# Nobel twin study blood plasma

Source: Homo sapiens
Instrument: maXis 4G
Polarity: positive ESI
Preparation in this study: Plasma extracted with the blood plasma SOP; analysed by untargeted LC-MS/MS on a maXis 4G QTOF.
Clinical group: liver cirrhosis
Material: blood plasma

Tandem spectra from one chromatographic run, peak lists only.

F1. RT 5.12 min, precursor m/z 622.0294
{"masses": [622.0306, 558.0275, 540.0023, 479.0030, 477.9959, 476.0120, 416.9691, 413.9963, 395.9597, 391.9694, 311.9557, 299.1739, 290.9218, 289.9432, 287.9471, 274.9353, 252.7507, 248.9197, 245.9381, 229.9289, 225.9291, 212.9160],
 "heights": [1000, 55, 136, 49, 49, 44, 26, 40, 56, 31, 51, 26, 43, 34, 31, 30, 29, 42, 67, 26, 33, 61]}

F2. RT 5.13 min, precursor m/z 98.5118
{"masses": [96.0104, 90.0100, 87.0047],
 "heights": [1000, 593, 519]}

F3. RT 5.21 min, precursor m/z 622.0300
{"masses": [622.0273, 603.6031, 599.6890, 558.0159, 540.0103, 477.9870, 475.9875, 393.9720, 331.9511, 287.9453, 268.8779, 248.9181, 246.9211, 245.9396, 243.9373, 229.9212, 228.9182, 227.9267, 225.9287, 212.9184, 183.9534, 125.9924],
 "heights": [1000, 30, 27, 26, 116, 33, 51, 65, 45, 30, 30, 36, 47, 67, 40, 42, 31, 26, 33, 45, 29, 35]}

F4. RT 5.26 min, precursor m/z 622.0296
{"masses": [622.0281, 558.0094, 540.0037, 477.9885, 475.9920, 455.9799, 393.9716, 352.9409, 351.9597, 311.9489, 309.9483, 294.9430, 290.9245, 289.9381, 287.9557, 275.0967, 269.9401, 267.9384, 247.9276, 227.9272, 226.9889, 225.9248],
 "heights": [1000, 31, 112, 37, 24, 29, 52, 43, 36, 26, 36, 23, 30, 29, 25, 26, 56, 40, 55, 81, 24, 22]}

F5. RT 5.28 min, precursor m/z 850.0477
{"masses": [850.0439, 809.0075, 807.9935, 807.9238, 797.8425, 728.5922, 684.3203, 676.0765, 675.9648, 569.9894, 563.9654, 537.2907, 486.8462, 393.8325, 389.9429, 303.9201, 244.1328, 233.9821, 187.0317, 185.0832, 175.0651, 141.0308],
 "heights": [95, 154, 1000, 111, 134, 97, 76, 76, 91, 95, 146, 80, 82, 80, 78, 95, 76, 89, 91, 93, 78, 115]}

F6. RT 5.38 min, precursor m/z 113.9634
{"masses": [113.9616, 102.0079, 96.1017, 95.9688, 88.0237],
 "heights": [1000, 179, 50, 108, 192]}

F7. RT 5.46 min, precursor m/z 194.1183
{"masses": [194.1196, 178.0223, 176.9461, 176.0788, 175.0540, 175.0158, 157.0101, 155.0243, 151.9765, 137.0947, 136.9589, 136.0878, 136.0510, 135.1228, 135.0428, 132.8882, 131.9619, 124.0577, 109.9275, 91.8808, 83.9414],
 "heights": [1000, 72, 94, 108, 58, 87, 67, 96, 65, 53, 77, 87, 60, 130, 147, 60, 53, 70, 106, 70, 79]}

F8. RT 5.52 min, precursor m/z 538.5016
{"masses": [516.4847, 507.4999, 498.9742, 498.4940, 497.0005, 489.4856, 479.9901, 465.2336, 433.9876, 429.9212, 427.0652, 411.9575, 402.0392, 397.1361, 344.9655, 308.9748, 284.0307, 264.1667, 262.8764, 247.9367, 228.9095, 95.0108],
 "heights": [194, 581, 161, 1000, 171, 161, 171, 166, 180, 277, 157, 184, 189, 171, 171, 166, 198, 226, 217, 198, 175, 235]}

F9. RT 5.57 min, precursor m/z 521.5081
{"masses": [507.5019, 498.5015, 484.8868, 453.9377, 451.0075, 447.3198, 446.7520, 430.7865, 404.1057, 390.9897, 386.1628, 341.2126, 341.0250, 332.9212, 321.0838, 288.8636, 274.9324, 238.9757, 215.0830, 184.0708, 157.0177, 125.0004],
 "heights": [1000, 634, 156, 161, 229, 141, 146, 117, 166, 219, 141, 268, 161, 166, 127, 127, 161, 107, 112, 210, 137, 146]}

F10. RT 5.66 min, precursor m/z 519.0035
{"masses": [508.0107, 507.4939, 498.4930, 491.2089, 479.9388, 474.9521, 471.2343, 460.4907, 459.2065, 412.8608, 376.9835, 350.9707, 331.0837, 330.9699, 320.9698, 320.9179, 317.8961, 284.8333, 266.0122, 248.2609, 197.0790, 168.9749],
 "heights": [215, 1000, 508, 115, 108, 138, 155, 111, 111, 131, 118, 151, 199, 118, 135, 135, 104, 111, 125, 108, 138, 108]}

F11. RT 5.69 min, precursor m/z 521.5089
{"masses": [516.9988, 516.5073, 510.4989, 507.9945, 507.5024, 506.8818, 502.3197, 499.4936, 498.9894, 498.7210, 498.4968, 490.2229, 480.9872, 442.9218, 424.9718, 398.8548, 331.1957, 329.9278, 284.9408, 263.1404, 247.9376, 184.0729],
 "heights": [121, 127, 121, 214, 1000, 149, 124, 155, 155, 146, 501, 127, 121, 133, 139, 124, 111, 111, 127, 130, 130, 177]}

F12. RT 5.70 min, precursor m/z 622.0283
{"masses": [622.0320, 569.0258, 558.0253, 540.0069, 516.8729, 477.9951, 413.9760, 393.9574, 331.9588, 311.9495, 309.9485, 290.9301, 289.9447, 287.9510, 269.9305, 247.9333, 243.9380, 227.9301, 225.9306, 214.9893, 188.0029, 185.9471],
 "heights": [1000, 29, 31, 168, 37, 28, 30, 36, 90, 26, 31, 44, 54, 79, 42, 73, 33, 75, 29, 29, 34, 27]}

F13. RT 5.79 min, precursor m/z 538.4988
{"masses": [530.5200, 519.5073, 519.0054, 509.9990, 507.4972, 498.4885, 478.9106, 460.5135, 386.9797, 380.9261, 376.8687, 339.9583, 338.2730, 286.9349, 274.9456, 261.0593, 251.1684, 229.9169, 222.8605, 175.8880, 150.0279, 113.9878],
 "heights": [188, 179, 367, 425, 1000, 908, 242, 227, 164, 159, 164, 179, 232, 198, 179, 242, 193, 208, 193, 169, 304, 232]}

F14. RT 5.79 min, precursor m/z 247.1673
{"masses": [244.9510, 221.1180, 212.9759, 211.0976, 210.9922, 204.9889, 187.0266, 176.8967, 163.0016, 149.0973, 129.8979, 125.0839, 124.0898, 97.0616, 90.9517, 83.0865],
 "heights": [141, 53, 72, 95, 122, 87, 91, 99, 80, 205, 114, 205, 1000, 61, 122, 141]}

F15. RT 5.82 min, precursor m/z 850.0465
{"masses": [810.0120, 809.0488, 808.8752, 807.9968, 545.4413, 531.8493, 411.9356, 377.0886, 359.9409, 339.9406, 338.9274, 311.8544, 303.1537, 299.9283, 257.9424, 248.9200, 245.9401, 232.9165, 225.9309, 183.1152, 175.9884, 155.1154],
 "heights": [224, 112, 167, 1000, 112, 119, 106, 179, 109, 112, 112, 115, 106, 183, 125, 215, 186, 119, 141, 112, 138, 109]}

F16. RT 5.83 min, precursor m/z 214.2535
{"masses": [214.2508, 175.0234, 153.0889, 142.0750, 134.8834, 132.9662, 131.9240, 128.0254, 125.9907, 97.0642, 91.9038, 84.9596],
 "heights": [1000, 120, 132, 158, 115, 68, 214, 171, 162, 205, 85, 197]}

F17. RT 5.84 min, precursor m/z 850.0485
{"masses": [850.0528, 820.0208, 809.0259, 808.0064, 755.3833, 519.9153, 510.7411, 482.9008, 451.9468, 439.9886, 291.1158, 246.9221, 240.0100, 216.1459, 196.8712, 175.9873, 172.9337, 171.1131, 152.1171, 149.1094, 148.9648, 86.0949],
 "heights": [278, 90, 160, 1000, 86, 99, 83, 95, 102, 86, 93, 83, 122, 88, 97, 190, 104, 120, 88, 120, 88, 81]}

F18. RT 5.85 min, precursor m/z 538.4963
{"masses": [516.4880, 507.4994, 499.0057, 498.4894, 497.9885, 474.9489, 457.0003, 455.1120, 454.9186, 452.0706, 440.0252, 384.1895, 381.2291, 354.9034, 321.9401, 304.9506, 280.9464, 273.8667, 228.8121, 179.8965, 158.9976, 101.0248],
 "heights": [125, 1000, 148, 231, 182, 117, 167, 144, 129, 129, 159, 121, 133, 117, 129, 129, 133, 125, 125, 136, 125, 163]}

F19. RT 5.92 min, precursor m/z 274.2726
{"masses": [274.2716, 259.1757, 256.8685, 256.7669, 255.2413, 251.0978, 235.0359, 232.9559, 229.9963, 216.9638, 215.0775, 211.9852, 188.9173, 169.9856, 140.9062, 134.0716, 132.9637, 130.9978, 127.9862, 113.9663, 84.0445, 75.0256],
 "heights": [1000, 55, 148, 81, 96, 87, 93, 101, 244, 148, 78, 99, 87, 84, 104, 70, 93, 101, 67, 81, 99, 96]}

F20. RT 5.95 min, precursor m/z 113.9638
{"masses": [113.9630, 90.9487],
 "heights": [1000, 146]}

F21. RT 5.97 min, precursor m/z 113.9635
{"masses": [113.9636, 90.9475, 89.9994, 75.0089],
 "heights": [1000, 88, 68, 46]}

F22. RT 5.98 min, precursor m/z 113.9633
{"masses": [113.9635, 112.1505, 108.0113, 100.0293, 95.0502, 90.9546, 85.0233],
 "heights": [1000, 115, 105, 121, 71, 263, 124]}

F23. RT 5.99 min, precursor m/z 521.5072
{"masses": [516.5038, 508.0036, 507.4934, 498.9974, 498.4929, 460.8062, 460.4814, 454.9179, 452.9388, 443.1629, 431.9039, 422.9313, 398.2125, 383.8687, 370.9045, 358.7049, 357.8839, 323.1523, 304.8156, 205.0854, 187.0626, 185.0101],
 "heights": [247, 197, 637, 239, 1000, 151, 120, 197, 193, 147, 189, 162, 124, 120, 127, 124, 135, 154, 131, 143, 124, 143]}

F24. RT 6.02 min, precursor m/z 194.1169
{"masses": [194.1190, 192.1358, 184.9516, 170.9745, 168.0654, 167.0674, 165.0828, 151.9793, 151.0935, 151.0502, 143.0812, 135.0209, 134.8855, 121.0198, 116.9936, 97.0056],
 "heights": [1000, 180, 119, 144, 176, 475, 158, 97, 122, 126, 115, 50, 119, 108, 83, 227]}

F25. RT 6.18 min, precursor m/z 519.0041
{"masses": [507.4987, 507.4615, 498.4973, 489.4773, 489.0373, 473.0201, 453.4296, 450.0462, 449.0390, 431.4962, 418.8142, 416.9306, 371.9718, 370.9792, 312.1960, 309.8610, 296.9609, 287.9463, 287.1171, 190.9639, 184.0727, 151.0704],
 "heights": [448, 189, 1000, 222, 161, 156, 136, 230, 148, 189, 140, 169, 140, 181, 181, 206, 136, 140, 148, 189, 391, 218]}

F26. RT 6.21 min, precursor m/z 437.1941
{"masses": [437.1878, 434.8804, 414.9529, 404.1149, 397.0180, 394.8288, 388.3492, 381.1503, 345.0253, 340.0448, 338.9958, 337.8653, 336.8845, 334.9037, 317.7748, 315.1800, 306.9156, 267.1682, 224.9508, 189.9450, 134.9837, 80.9439],
 "heights": [1000, 108, 137, 203, 95, 178, 162, 100, 162, 95, 137, 137, 141, 137, 112, 100, 104, 158, 212, 108, 129, 100]}

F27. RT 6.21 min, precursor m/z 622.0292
{"masses": [622.0331, 589.7953, 558.0245, 542.0083, 540.0067, 457.9761, 402.1212, 393.9701, 365.0745, 329.9606, 303.9360, 290.9253, 285.9537, 269.9381, 267.9423, 262.8918, 254.9191, 248.9205, 243.9365, 228.9072, 186.9628, 122.0200],
 "heights": [1000, 33, 36, 32, 153, 34, 33, 35, 36, 31, 33, 37, 47, 56, 51, 37, 31, 40, 48, 54, 30, 39]}

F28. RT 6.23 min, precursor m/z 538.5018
{"masses": [510.4995, 508.5072, 507.9972, 507.4977, 504.1068, 499.4834, 498.4930, 495.0111, 478.9599, 477.2307, 455.2155, 439.2620, 417.2307, 387.4766, 366.8463, 341.0169, 288.9033, 230.9101, 201.9812, 198.9117, 117.9603, 83.0225],
 "heights": [90, 90, 169, 1000, 87, 120, 159, 133, 87, 85, 87, 85, 77, 82, 108, 95, 97, 100, 87, 74, 90, 103]}

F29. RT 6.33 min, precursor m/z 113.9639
{"masses": [113.9637, 90.9491],
 "heights": [1000, 85]}

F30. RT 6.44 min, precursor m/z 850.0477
{"masses": [850.0520, 809.0245, 807.9982, 675.9841, 597.1691, 521.0853, 359.9506, 320.9222, 315.9468, 248.9110, 243.1390, 229.0763, 221.9468, 215.9678, 208.9636, 188.9346, 155.0003, 129.1040, 120.0817, 101.0679, 100.9476, 84.0456],
 "heights": [289, 113, 1000, 133, 117, 100, 104, 80, 85, 87, 80, 98, 85, 98, 83, 98, 80, 80, 222, 104, 98, 85]}

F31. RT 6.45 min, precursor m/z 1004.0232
{"masses": [947.0150, 944.9950, 943.9957, 901.3815, 851.7819, 837.9709, 826.7321, 791.5047, 594.5752, 410.2426, 387.0061, 382.2074, 300.8072, 296.0317, 276.1293, 274.2798, 244.1353, 221.0998, 172.1081, 160.0342, 158.0876, 150.0916],
 "heights": [79, 183, 1000, 138, 81, 96, 81, 91, 79, 91, 98, 72, 79, 91, 98, 79, 187, 136, 108, 79, 104, 79]}

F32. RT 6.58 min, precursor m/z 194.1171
{"masses": [194.1196, 186.9209, 184.9409, 165.0879, 156.9605, 152.9973, 151.0645, 149.0610, 137.0952, 135.1150, 135.0480, 134.9586, 133.0022, 128.0028, 107.0432, 99.9899, 98.9874, 87.0625],
 "heights": [1000, 65, 117, 100, 106, 47, 62, 120, 32, 135, 235, 41, 138, 56, 138, 91, 62, 117]}

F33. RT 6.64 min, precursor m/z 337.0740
{"masses": [337.0724, 335.2545, 334.9789, 334.0360, 320.1948, 319.2147, 291.1850, 279.1903, 277.1692, 263.1716, 248.9547, 235.0155, 192.8877, 188.9605, 174.0233, 170.9579, 164.9238, 155.1436, 155.0729, 151.0416, 140.8996, 130.9992],
 "heights": [1000, 143, 80, 87, 84, 66, 91, 129, 112, 59, 154, 101, 98, 147, 143, 108, 196, 133, 115, 157, 70, 94]}

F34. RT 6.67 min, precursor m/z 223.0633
{"masses": [223.0635, 217.0054, 208.0347, 207.0381, 203.9709, 202.0357, 196.0278, 195.1261, 191.0024, 180.9410, 178.9636, 169.1873, 166.9786, 165.0154, 164.9312, 158.9973, 141.9579, 140.9017, 125.0589, 124.0033, 122.9864, 82.0281],
 "heights": [1000, 66, 169, 210, 165, 107, 239, 111, 481, 239, 132, 45, 156, 115, 132, 161, 103, 103, 136, 152, 136, 161]}

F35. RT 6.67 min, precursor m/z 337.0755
{"masses": [337.0751, 324.8823, 316.0909, 297.2050, 294.8870, 294.8659, 290.9309, 281.2089, 271.1045, 271.0675, 262.2156, 238.1455, 237.8706, 235.9321, 224.0495, 223.0506, 221.1152, 218.8736, 207.0916, 207.0231, 168.9229, 119.0811],
 "heights": [1000, 105, 89, 75, 94, 89, 141, 78, 55, 69, 69, 97, 130, 53, 58, 91, 78, 94, 47, 66, 141, 66]}

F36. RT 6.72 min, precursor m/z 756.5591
{"masses": [756.5680, 697.1156, 680.6923, 673.1364, 653.1065, 617.9233, 577.3190, 571.5048, 561.3260, 484.3324, 454.1376, 451.8284, 413.9665, 359.2309, 340.0746, 313.7901, 308.7329, 248.9853, 184.0732, 153.1257, 110.0746, 80.9511],
 "heights": [476, 139, 154, 124, 150, 120, 172, 131, 139, 139, 172, 131, 135, 139, 169, 146, 124, 187, 1000, 124, 191, 176]}

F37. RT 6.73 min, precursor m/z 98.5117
{"masses": [97.0092, 96.0086, 87.0031],
 "heights": [521, 307, 1000]}

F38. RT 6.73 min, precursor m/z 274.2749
{"masses": [274.2759, 256.2666, 236.0213, 230.9005, 229.0687, 228.9761, 218.9274, 216.0384, 215.1495, 124.0305, 99.9830, 86.9714, 82.9451],
 "heights": [1000, 93, 164, 118, 104, 104, 54, 146, 121, 86, 129, 68, 75]}

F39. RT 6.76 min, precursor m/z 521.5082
{"masses": [519.0067, 508.5094, 507.9987, 507.4996, 498.4908, 424.4402, 419.7724, 348.9270, 341.9406, 341.0984, 298.8741, 283.9703, 277.2119, 263.1601, 263.0303, 236.9578, 218.9991, 214.9120, 184.0747, 153.0541, 132.9315, 80.9461],
 "heights": [225, 220, 385, 550, 1000, 170, 197, 165, 165, 243, 183, 202, 165, 183, 170, 367, 179, 174, 440, 161, 197, 239]}

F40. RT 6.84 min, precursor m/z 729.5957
{"masses": [729.5933, 703.0104, 697.3880, 665.3081, 658.0092, 640.1121, 597.4979, 581.1450, 573.1294, 564.6908, 548.6230, 510.9824, 508.2168, 503.0348, 482.8943, 404.0126, 393.1268, 382.9242, 360.0010, 314.9623, 184.0741, 124.9984],
 "heights": [466, 125, 148, 140, 155, 155, 140, 140, 148, 136, 144, 201, 136, 159, 117, 136, 155, 269, 163, 133, 1000, 144]}

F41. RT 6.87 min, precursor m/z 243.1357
{"masses": [243.1367, 218.0499, 212.0120, 200.9721, 183.9990, 182.9234, 180.9737, 175.1541, 162.0130, 151.1254, 142.9548, 97.1019, 80.9478],
 "heights": [1000, 47, 59, 70, 81, 61, 61, 44, 66, 49, 72, 57, 47]}

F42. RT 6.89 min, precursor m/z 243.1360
{"masses": [243.1345, 220.0016, 210.9672, 201.2026, 197.0097, 195.9918, 194.0147, 192.0428, 185.9844, 184.9453, 183.9808, 183.0696, 174.9961, 167.9373, 158.9809, 151.1082, 151.0070, 142.9615, 131.9710, 119.9613, 115.9602, 80.9470],
 "heights": [1000, 42, 59, 37, 38, 62, 55, 35, 35, 35, 50, 61, 38, 37, 48, 57, 35, 44, 50, 65, 50, 45]}

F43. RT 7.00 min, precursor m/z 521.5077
{"masses": [519.1687, 508.5037, 507.4929, 498.4958, 489.5528, 470.9784, 451.1390, 420.8059, 337.2565, 336.9174, 316.9467, 310.0872, 306.1924, 305.0048, 287.9607, 217.0138, 208.1122, 195.0637, 184.0719, 132.9980, 114.9479, 104.1092],
 "heights": [139, 139, 667, 204, 126, 119, 136, 109, 122, 136, 167, 139, 102, 146, 163, 150, 133, 102, 1000, 194, 112, 187]}

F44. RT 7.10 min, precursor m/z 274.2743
{"masses": [274.2763, 257.9702, 257.2145, 256.2711, 237.0141, 231.1177, 199.0664, 195.1339, 183.1722, 173.0434, 170.9564, 136.9348, 133.9684, 106.0824, 99.9857, 75.0456],
 "heights": [1000, 149, 144, 259, 194, 134, 204, 55, 169, 154, 124, 194, 174, 129, 249, 139]}

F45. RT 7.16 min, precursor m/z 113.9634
{"masses": [113.9630, 98.9454, 89.9977, 85.0652],
 "heights": [1000, 153, 131, 116]}

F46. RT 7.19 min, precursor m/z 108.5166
{"masses": [105.5342, 98.5122, 87.0023, 81.0702, 79.0547],
 "heights": [139, 1000, 129, 145, 99]}

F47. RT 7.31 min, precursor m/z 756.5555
{"masses": [756.5602, 743.3759, 712.0104, 709.1046, 682.9916, 665.0392, 644.9683, 638.9119, 574.1024, 522.9781, 478.3419, 378.9294, 356.8162, 321.9185, 310.7815, 308.8555, 282.8695, 259.9085, 186.0815, 185.0733, 184.0727, 169.1352],
 "heights": [532, 33, 31, 30, 40, 31, 36, 37, 32, 30, 30, 29, 46, 44, 44, 33, 33, 31, 31, 33, 1000, 38]}

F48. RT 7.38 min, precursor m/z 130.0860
{"masses": [130.0892, 90.9082, 88.9523, 85.0646],
 "heights": [1000, 52, 86, 115]}

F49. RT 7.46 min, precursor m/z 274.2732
{"masses": [274.2763, 263.0241, 256.2586, 255.9059, 245.9137, 245.1438, 236.8768, 235.1008, 230.8738, 230.2477, 228.9735, 227.1325, 218.8583, 194.8614, 186.9243, 176.9888, 169.0842, 143.0920, 136.8857, 134.9997],
 "heights": [1000, 140, 52, 102, 67, 41, 85, 85, 73, 96, 93, 111, 47, 96, 157, 82, 67, 99, 55, 120]}

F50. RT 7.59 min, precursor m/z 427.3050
{"masses": [427.3051, 365.2710, 324.9571, 321.2443, 317.8454, 316.1893, 315.1812, 305.2550, 271.1503, 234.1812, 233.1953, 226.9522, 216.9803, 201.0823, 175.0250, 165.0845, 158.9819, 134.0847, 133.0856, 103.0585, 89.0612, 80.9472],
 "heights": [192, 98, 120, 152, 96, 238, 1000, 106, 113, 98, 160, 101, 84, 93, 84, 179, 88, 86, 113, 125, 157, 88]}

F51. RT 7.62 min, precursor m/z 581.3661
{"masses": [581.3671, 561.6699, 540.9392, 533.1251, 518.8630, 510.9751, 505.2569, 479.3476, 473.7033, 419.2493, 418.0948, 367.1951, 331.1765, 329.9849, 317.1937, 289.0584, 258.9144, 232.9409, 203.0349, 190.1044, 146.9849, 136.9331],
 "heights": [1000, 22, 27, 24, 27, 20, 24, 21, 22, 22, 23, 24, 33, 20, 21, 24, 19, 33, 22, 23, 28, 23]}

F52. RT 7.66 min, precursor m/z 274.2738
{"masses": [274.2760, 272.1736, 253.1314, 235.0947, 231.8566, 229.9924, 218.1076, 214.9807, 214.0407, 213.1881, 211.9824, 138.0840, 137.1776],
 "heights": [1000, 99, 80, 127, 69, 155, 66, 97, 91, 61, 138, 44, 75]}

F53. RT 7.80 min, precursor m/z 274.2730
{"masses": [274.2741, 258.0956, 228.9872, 216.9454, 214.9855, 211.9857, 172.0185, 136.0169, 124.0802, 89.0587],
 "heights": [1000, 105, 84, 84, 127, 116, 109, 84, 51, 131]}

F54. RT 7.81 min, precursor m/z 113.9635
{"masses": [113.9639, 100.9426, 100.0501, 89.9992],
 "heights": [1000, 76, 141, 179]}

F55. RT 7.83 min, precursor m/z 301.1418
{"masses": [301.1444, 297.8678, 296.1550, 259.0741, 243.1377, 230.8667, 220.8809, 217.8730, 211.2040, 208.9769, 203.0565, 202.8748, 199.0398, 174.8972, 164.9189, 104.9962, 97.1014, 91.0415],
 "heights": [1000, 94, 81, 111, 144, 117, 121, 128, 128, 121, 104, 178, 148, 111, 84, 154, 134, 97]}

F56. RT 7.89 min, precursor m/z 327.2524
{"masses": [327.2563, 325.1978, 294.1241, 284.9359, 283.3061, 270.9222, 261.9383, 260.9343, 260.1582, 240.9199, 217.0460, 202.9565, 183.0025, 137.0599, 117.0349, 95.0157],
 "heights": [1000, 169, 126, 55, 107, 77, 92, 95, 126, 61, 114, 98, 117, 80, 92, 181]}

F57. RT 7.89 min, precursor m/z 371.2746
{"masses": [371.2752, 356.7260, 338.7072, 329.9200, 310.0817, 308.1832, 279.1813, 272.8646, 261.0251, 248.1677, 227.0492, 223.0267, 219.0056, 203.1089, 191.9755, 182.0446, 143.0659, 125.0217, 122.0298, 119.0523, 98.9533, 77.0031],
 "heights": [1000, 69, 155, 168, 88, 80, 130, 80, 69, 91, 94, 94, 116, 88, 105, 66, 80, 116, 94, 66, 99, 108]}

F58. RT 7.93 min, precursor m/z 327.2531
{"masses": [327.2517, 309.2619, 300.9290, 289.2187, 288.8760, 284.1585, 240.8250, 239.1932, 227.1156, 220.9225, 207.1268, 190.9885, 188.8639, 171.0632, 137.1327, 133.0944, 111.0766, 95.0169, 77.0075],
 "heights": [1000, 79, 144, 79, 198, 115, 97, 94, 133, 130, 119, 68, 86, 101, 108, 166, 86, 101, 76]}

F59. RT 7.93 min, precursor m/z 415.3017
{"masses": [415.3040, 407.0393, 387.2182, 372.2630, 372.1437, 367.9787, 366.9297, 341.1980, 338.0483, 331.2192, 331.1815, 309.9232, 307.0029, 302.1460, 286.7899, 277.2311, 258.0493, 198.0691, 123.0752, 119.0890, 116.9997, 80.9547],
 "heights": [1000, 88, 70, 104, 81, 91, 73, 73, 73, 73, 94, 104, 75, 101, 127, 81, 83, 68, 94, 75, 70, 91]}

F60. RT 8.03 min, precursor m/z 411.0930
{"masses": [411.0955, 409.2045, 383.2496, 380.7755, 380.2755, 380.1460, 371.7667, 361.2008, 339.2161, 337.2089, 328.9953, 321.2004, 317.1691, 311.1867, 280.9159, 279.0204, 244.1374, 202.9066, 194.9107, 187.0779, 180.9602, 104.1072],
 "heights": [1000, 282, 218, 168, 241, 132, 173, 209, 118, 432, 155, 186, 118, 141, 223, 191, 268, 127, 141, 141, 232, 241]}

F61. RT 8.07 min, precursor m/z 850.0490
{"masses": [837.1346, 808.9955, 807.9996, 807.4189, 606.2747, 563.9495, 543.9762, 490.8641, 478.7711, 408.7631, 392.2751, 386.7604, 383.1455, 290.9277, 250.9151, 231.9291, 228.9122, 227.8897, 227.1241, 211.9019, 184.0688, 124.9989],
 "heights": [98, 295, 1000, 82, 93, 152, 105, 84, 82, 95, 91, 84, 98, 105, 91, 82, 148, 86, 100, 82, 82, 80]}

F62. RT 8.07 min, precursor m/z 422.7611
{"masses": [420.3211, 420.2922, 378.6756, 369.2013, 368.1889, 367.1948, 362.2563, 357.2272, 351.1254, 344.8989, 343.1773, 339.2268, 337.2138, 336.6585, 322.2225, 265.1016, 255.1027, 246.8693, 243.0745, 208.8601, 163.0101, 154.9936],
 "heights": [149, 159, 166, 145, 105, 1000, 115, 145, 105, 98, 125, 166, 159, 139, 118, 162, 101, 115, 128, 142, 105, 101]}

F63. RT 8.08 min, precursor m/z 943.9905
{"masses": [943.9928, 940.4655, 940.3713, 769.4764, 763.8572, 729.0209, 716.6618, 681.6838, 645.5113, 483.2468, 481.7616, 350.8015, 340.9359, 337.1563, 336.1812, 298.1087, 240.1325, 215.0545, 203.0256, 146.9805, 135.0419, 120.0831],
 "heights": [1000, 104, 109, 101, 90, 84, 95, 109, 95, 120, 92, 115, 129, 101, 84, 87, 90, 98, 81, 134, 98, 87]}
